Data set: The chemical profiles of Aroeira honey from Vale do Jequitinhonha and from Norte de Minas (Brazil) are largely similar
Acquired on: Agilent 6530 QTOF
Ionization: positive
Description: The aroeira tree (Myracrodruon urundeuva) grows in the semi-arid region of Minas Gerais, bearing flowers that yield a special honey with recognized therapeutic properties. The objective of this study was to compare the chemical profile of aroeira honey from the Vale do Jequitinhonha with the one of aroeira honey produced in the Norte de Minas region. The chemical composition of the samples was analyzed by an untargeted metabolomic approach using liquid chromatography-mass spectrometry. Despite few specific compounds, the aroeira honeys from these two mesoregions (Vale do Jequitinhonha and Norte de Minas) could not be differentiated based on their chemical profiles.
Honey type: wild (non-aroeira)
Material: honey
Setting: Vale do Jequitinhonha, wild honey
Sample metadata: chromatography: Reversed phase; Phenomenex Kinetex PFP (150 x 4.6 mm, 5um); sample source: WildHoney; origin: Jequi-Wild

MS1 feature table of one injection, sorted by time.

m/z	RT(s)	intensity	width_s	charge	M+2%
360.080	173	2.2e3	4	-	-
261.036	173	1.7e3	5	-	-
161.023	173	1.7e3	9	-	-
478.155	173	1.5e3	8	-	-
257.059	173	1.5e3	3	-	-
352.086	173	1.4e3	8	-	-
522.217	173	1.3e3	22	-	-
431.004	173	1.2e3	4	-	-
276.144	173	1.1e3	6	-	-
190.030	173	2.3e3	5	-	-
310.150	173	2.2e3	9	-	-
368.113	173	1.3e3	7	-	-
168.067	173	1.2e3	6	-	-
431.049	173	1.1e3	7	-	-
358.136	174	3.0e3	7	1	-
271.057	174	2.9e3	5	-	-
395.029	174	2.2e3	5	-	-
361.167	174	1.6e3	15	-	-
174.990	174	1.5e3	7	-	-
110.070	174	1.5e3	22	-	-
575.105	174	1.5e3	6	-	-
129.010	174	1.5e3	4	-	-
322.121	174	1.1e3	5	-	-
140.987	174	2.4e3	39	-	-
159.023	174	1.9e3	25	-	-
244.941	174	1.6e3	20	-	-
595.089	174	1.6e3	9	-	-
401.086	174	1.5e3	28	-	-
176.968	174	1.4e3	21	-	-
192.044	174	1.4e3	6	-	-
253.069	174	1.1e3	10	-	-
259.080	174	9.5e2	6	-	-
599.112	174	8.9e2	5	-	-
109.047	175	2.1e3	9	-	-
212.925	175	1.5e3	14	-	-
207.031	175	1.4e3	5	-	-
283.043	175	1.2e3	8	-	-
307.103	175	1.2e3	6	-	-
275.995	175	9.5e2	9	-	-
280.101	175	2.2e3	9	-	-
333.077	175	1.7e3	7	-	-
246.133	175	1.6e3	18	-	-
345.081	175	1.2e3	6	-	-
200.546	175	1.0e3	4	-	-
109.944	175	9.0e2	3	-	-
313.100	176	3.3e3	8	-	-
205.029	176	1.8e3	25	-	-
577.128	176	1.8e3	12	-	-
301.050	176	1.4e3	6	-	-
146.109	176	1.3e3	6	-	-
144.981	176	1.3e3	9	-	-
149.063	176	1.0e3	5	-	-
102.055	176	1.0e3	5	-	-
151.036	176	9.2e2	3	-	-
167.028	176	1.8e3	11	-	-
252.955	176	1.7e3	26	-	-
101.008	176	1.6e3	11	-	-
306.155	176	1.3e3	8	-	-
137.018	176	1.3e3	7	-	-
359.096	176	1.2e3	4	-	-
333.110	176	1.2e3	5	-	-
264.996	176	1.2e3	9	-	-
407.118	176	1.1e3	4	-	-
109.101	176	9.7e2	10	-	-
420.182	176	9.3e2	4	-	-
437.056	177	2.0e3	11	-	-
146.024	177	1.9e3	8	-	-
126.970	177	1.9e3	30	-	-
399.084	177	1.5e3	8	-	-
301.014	177	1.3e3	12	-	-
122.966	177	1.2e3	6	-	-
235.014	177	1.1e3	9	-	-
399.207	177	9.4e2	6	-	-
296.124	177	9.0e2	3	-	-
152.986	177	2.9e3	27	-	-
234.992	177	2.8e3	9	-	-
451.031	177	2.1e3	23	-	-
510.151	177	1.4e3	26	-	-
276.077	177	1.4e3	5	-	-
170.033	177	1.3e3	5	-	-
311.008	177	1.2e3	21	-	-
129.020	177	1.1e3	3	-	-
445.084	177	1.1e3	8	-	-
154.088	177	1.1e3	6	-	-
171.063	177	9.4e2	6	-	-
318.154	177	9.1e2	4	-	-
126.055	178	2.9e3	8	-	-
166.084	178	2.2e3	7	-	-
272.964	178	2.0e3	24	-	-
271.039	178	1.1e3	4	-	-
114.969	178	1.0e3	11	-	-
254.995	178	1.6e3	13	-	-
208.041	178	1.5e3	26	-	-
295.011	178	1.3e3	6	-	-
323.006	178	1.3e3	10	-	-
279.161	178	1.3e3	6	-	-
397.042	178	1.2e3	4	-	-
141.009	178	1.0e3	7	-	-
128.108	178	9.4e2	6	-	-
136.994	178	9.4e2	8	-	-
481.152	178	8.9e2	8	-	-
466.126	178	8.8e2	5	-	-
258.130	179	2.6e3	6	-	-
130.993	179	2.2e3	28	-	-
228.088	179	1.9e3	6	-	-
189.014	179	1.6e3	11	-	-
140.962	179	1.5e3	26	-	-
224.095	179	1.1e3	4	-	-
453.030	179	1.0e3	22	-	-
204.980	179	9.7e2	6	-	-
497.057	179	2.6e3	23	-	-
291.045	179	1.9e3	11	-	-
557.165	179	1.3e3	11	-	-
223.062	179	9.0e2	19	-	-
233.034	180	2.8e3	4	-	-
302.145	180	1.6e3	13	-	-
128.954	180	1.5e3	5	-	-
142.994	180	1.4e3	16	-	-
293.049	180	1.1e3	9	-	-
218.106	180	1.0e3	4	-	-
442.190	180	9.8e2	5	-	-
279.040	180	2.1e3	9	-	-
423.149	180	1.5e3	11	-	-
205.060	180	1.5e3	5	-	-
498.152	180	1.3e3	6	-	-
202.963	180	9.5e2	7	-	-
427.071	180	9.1e2	6	-	-
689.213	180	9.0e2	12	-	-
112.999	180	8.9e2	5	-	-
393.103	181	2.2e3	4	-	-
217.121	181	1.6e3	3	-	-
333.114	181	1.6e3	9	-	-
331.008	181	1.4e3	3	-	-
420.187	181	1.2e3	9	-	-
449.073	181	1.2e3	4	-	-
231.020	181	1.1e3	3	-	-
265.053	181	1.0e3	6	-	-
323.009	181	9.2e2	5	-	-
313.050	181	8.9e2	4	-	-
460.201	181	1.7e3	5	-	-
241.030	181	1.6e3	4	-	-
150.077	181	1.5e3	6	-	-
345.076	181	1.4e3	9	-	-
149.057	181	1.4e3	4	-	-
198.047	181	1.2e3	6	-	-
330.089	181	1.1e3	6	-	-
275.125	181	1.0e3	6	-	-
199.034	182	1.5e3	3	-	-
226.110	182	1.2e3	5	-	-
254.103	182	1.1e3	7	-	-
156.020	182	1.1e3	6	-	-
284.991	182	9.1e2	7	-	-
110.011	182	1.8e3	35	-	-
112.082	182	1.6e3	5	-	-
312.106	182	1.4e3	7	-	-
322.118	182	1.4e3	5	-	-
427.075	182	1.2e3	18	-	-
441.799	182	1.0e3	17	-	-
547.150	182	9.4e2	7	-	-
233.134	182	9.0e2	3	-	-
525.141	183	2.3e3	17	-	-
167.020	183	1.7e3	4	-	-
158.083	183	1.2e3	8	-	-
330.120	183	9.6e2	5	-	-
399.084	183	9.0e2	8	-	-
114.970	183	1.1e3	20	-	-
332.968	184	1.8e3	21	-	-
200.548	184	1.1e3	5	-	-
329.172	184	1.0e3	9	-	-
190.962	184	9.7e2	6	-	-
393.098	184	1.8e3	9	-	-
109.943	184	1.5e3	3	-	-
318.154	184	1.4e3	4	-	-
306.152	185	1.2e3	9	-	-
156.960	185	1.2e3	5	-	-
102.997	185	1.0e3	25	-	-
144.065	185	9.5e2	7	-	-
142.945	185	9.2e2	11	-	-
415.076	185	2.5e3	27	-	-
122.097	185	2.4e3	3	-	-
272.065	185	2.1e3	8	-	-
382.140	185	2.0e3	14	1	-
219.021	185	1.9e3	5	-	-
205.061	185	1.1e3	4	-	-
114.066	185	1.0e3	12	-	-
274.093	186	1.8e3	4	-	-
317.131	186	1.0e3	5	-	-
467.135	186	9.2e2	15	-	-
280.101	186	1.3e3	4	-	-
114.056	186	1.3e3	6	-	-
210.078	186	1.2e3	9	-	-
226.070	187	1.8e3	5	-	-
167.029	187	1.6e3	3	-	-
330.052	187	1.3e3	4	-	-
196.060	187	1.3e3	4	-	-
159.024	187	1.2e3	6	-	-
263.064	187	9.0e2	4	-	-
126.055	187	3.0e3	6	-	-
292.104	187	2.3e3	3	-	-
109.050	187	2.1e3	5	-	-
